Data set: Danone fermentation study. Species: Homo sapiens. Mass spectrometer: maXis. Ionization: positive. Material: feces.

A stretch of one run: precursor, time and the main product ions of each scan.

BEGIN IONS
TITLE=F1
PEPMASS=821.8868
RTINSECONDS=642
81.0301 7
87.0432 22
258.1682 12
475.2779 8
785.5153 8
818.5940 8
818.7628 9
819.8992 25
820.2344 43
821.8858 100
END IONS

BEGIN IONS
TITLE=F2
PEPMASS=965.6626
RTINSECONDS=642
99.0818 15
226.9517 18
632.9419 11
942.6387 12
943.1464 16
961.1530 12
962.6751 17
963.3607 14
963.6976 16
965.6575 100
END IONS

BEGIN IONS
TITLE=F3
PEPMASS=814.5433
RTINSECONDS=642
87.0439 31
117.0921 23
337.0976 16
791.5285 15
792.5524 15
811.5289 14
811.8785 15
812.0553 24
812.5713 33
814.5366 100
END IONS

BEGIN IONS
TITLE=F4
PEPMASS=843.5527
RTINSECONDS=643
157.1068 14
226.9525 17
821.5524 26
822.2204 15
840.8976 16
841.0806 21
841.2327 40
841.5605 21
841.8964 21
843.5617 100
END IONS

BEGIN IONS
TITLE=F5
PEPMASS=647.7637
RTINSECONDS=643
175.1320 6
198.1211 4
211.0278 5
293.1902 4
304.1901 4
307.6984 4
325.2201 4
337.1037 100
338.1076 19
645.4854 7
END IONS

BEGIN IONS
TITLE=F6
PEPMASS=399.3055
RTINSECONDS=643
193.0440 8
196.9951 11
233.0194 13
265.1427 12
329.2244 9
337.1916 10
397.2134 9
397.2570 10
397.2854 10
399.3064 100
END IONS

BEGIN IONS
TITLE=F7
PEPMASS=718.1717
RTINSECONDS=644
81.0308 16
87.0443 100
117.0936 25
175.1322 28
200.1237 30
229.1421 22
244.1656 26
715.4766 26
715.8083 34
716.1588 23
END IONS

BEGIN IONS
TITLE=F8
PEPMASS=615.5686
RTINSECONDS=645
162.9905 7
230.9897 6
436.1214 7
612.3956 28
612.9108 7
613.0651 7
613.1060 7
613.3492 20
613.4107 19
615.5738 100
END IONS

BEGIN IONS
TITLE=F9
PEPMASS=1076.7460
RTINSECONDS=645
81.0316 7
87.0425 10
1052.7434 7
1053.2317 9
1053.7142 8
1073.2363 26
1073.7357 9
1074.2435 16
1074.7731 12
1076.7333 100
END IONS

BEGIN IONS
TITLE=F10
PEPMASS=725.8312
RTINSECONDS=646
87.0435 13
186.1207 4
325.2228 4
685.4367 21
686.4396 8
723.1630 16
723.5008 17
723.8392 15
724.1759 18
725.8278 100
END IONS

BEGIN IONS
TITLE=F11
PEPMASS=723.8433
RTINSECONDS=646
87.0455 41
117.0909 16
186.1218 21
247.8325 17
685.4374 100
686.4396 58
721.5079 19
721.8354 20
722.1868 29
723.8397 51
END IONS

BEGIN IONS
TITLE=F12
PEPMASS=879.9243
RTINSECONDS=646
519.9819 15
821.0419 19
843.5811 12
844.5724 12
860.9308 13
861.2513 15
861.5857 14
877.9308 18
878.2420 24
879.9235 100
END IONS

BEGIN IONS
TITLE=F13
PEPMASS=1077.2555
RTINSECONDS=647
87.0443 8
1073.2516 21
1073.7484 11
1074.2445 22
1074.7479 10
1074.8011 6
1075.2681 15
1075.5253 6
1075.7205 100
1077.2465 98
END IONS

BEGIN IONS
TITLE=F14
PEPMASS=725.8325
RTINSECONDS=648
81.0307 4
87.0432 6
685.4362 16
686.4343 5
723.1649 7
723.4961 11
723.8427 14
724.1787 15
724.2493 4
725.8308 100
END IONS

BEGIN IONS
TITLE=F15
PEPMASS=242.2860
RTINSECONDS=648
85.1044 100
165.0510 27
174.9408 23
240.7691 23
END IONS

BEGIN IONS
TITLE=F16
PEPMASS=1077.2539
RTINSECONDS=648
87.0426 5
157.1253 8
281.1833 5
1023.6696 5
1073.7416 14
1074.2539 16
1074.7405 15
1075.3267 8
1075.7266 71
1077.2437 100
END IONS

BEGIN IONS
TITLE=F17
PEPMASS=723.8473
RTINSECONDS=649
87.0426 48
117.0893 34
175.1322 40
233.1750 28
267.1757 28
389.2513 40
563.3725 28
685.4341 96
686.4366 62
723.8464 100
END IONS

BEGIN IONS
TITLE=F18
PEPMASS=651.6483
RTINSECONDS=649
233.2812 2
337.1058 100
338.1090 14
353.1702 3
647.8666 3
648.1097 5
648.1443 3
648.4385 12
649.3960 3
649.4485 4
END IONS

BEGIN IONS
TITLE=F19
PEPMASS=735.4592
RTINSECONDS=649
87.0415 7
365.1393 7
529.1171 8
689.4437 15
699.2876 7
732.5281 11
733.4912 18
733.5551 16
733.9304 12
735.4501 100
END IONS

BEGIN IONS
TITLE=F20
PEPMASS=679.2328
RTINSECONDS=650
87.0464 6
337.1034 47
338.1022 7
365.1342 100
366.1389 17
495.2665 7
631.3966 8
663.4554 9
675.9429 10
677.4059 49
END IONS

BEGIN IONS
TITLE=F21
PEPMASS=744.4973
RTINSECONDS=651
87.0445 18
677.4047 10
725.4976 30
725.8287 38
726.1670 32
741.4904 10
742.5065 31
742.6125 12
742.8423 36
744.4918 100
END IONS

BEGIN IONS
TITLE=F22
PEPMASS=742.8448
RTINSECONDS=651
233.1721 48
234.1818 56
434.0360 47
452.9891 50
725.4896 100
725.8456 52
739.0148 67
739.2782 59
739.4874 86
740.8467 78
END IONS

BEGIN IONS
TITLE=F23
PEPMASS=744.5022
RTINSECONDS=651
87.0430 16
609.4416 10
701.4898 13
725.4868 30
725.8303 20
726.1542 21
726.5029 11
742.5090 50
742.8521 27
744.4973 100
END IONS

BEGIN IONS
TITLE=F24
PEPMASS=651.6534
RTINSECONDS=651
337.1046 100
338.1068 25
339.1083 5
441.4948 2
583.3856 2
647.7554 2
648.1010 2
648.4443 11
648.7798 5
649.4146 5
END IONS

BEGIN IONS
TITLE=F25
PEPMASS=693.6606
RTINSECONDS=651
101.0698 66
226.9560 13
337.1042 17
644.4435 15
676.4459 11
690.4488 19
690.4856 14
690.7900 11
691.0061 12
691.4531 100
END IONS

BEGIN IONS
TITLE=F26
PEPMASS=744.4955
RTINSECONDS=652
87.0443 21
725.4960 36
725.8279 50
726.1581 27
740.4961 14
741.4844 17
741.9937 11
742.4990 32
742.8331 24
744.4919 100
END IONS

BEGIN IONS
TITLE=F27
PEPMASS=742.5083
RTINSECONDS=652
87.0430 74
99.0806 75
200.1203 100
203.1286 72
291.2313 66
661.4475 71
724.7891 95
726.1532 57
739.7991 66
740.8437 87
END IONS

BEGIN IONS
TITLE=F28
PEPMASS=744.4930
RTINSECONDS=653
87.0442 8
258.1627 8
568.3768 8
724.8207 6
725.5015 17
725.8245 22
726.1597 13
742.5091 41
742.8431 34
744.4937 100
END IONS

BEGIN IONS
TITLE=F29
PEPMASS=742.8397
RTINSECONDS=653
87.0432 78
206.1443 37
229.1451 58
233.1737 57
335.1950 39
443.2571 40
725.4865 59
726.1584 40
741.1930 50
742.8474 100
END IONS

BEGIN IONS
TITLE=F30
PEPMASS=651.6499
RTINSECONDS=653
310.3105 3
337.1053 100
338.1023 10
338.1319 4
339.1099 3
648.0923 6
648.4256 7
649.0486 3
649.4418 8
651.6488 5
END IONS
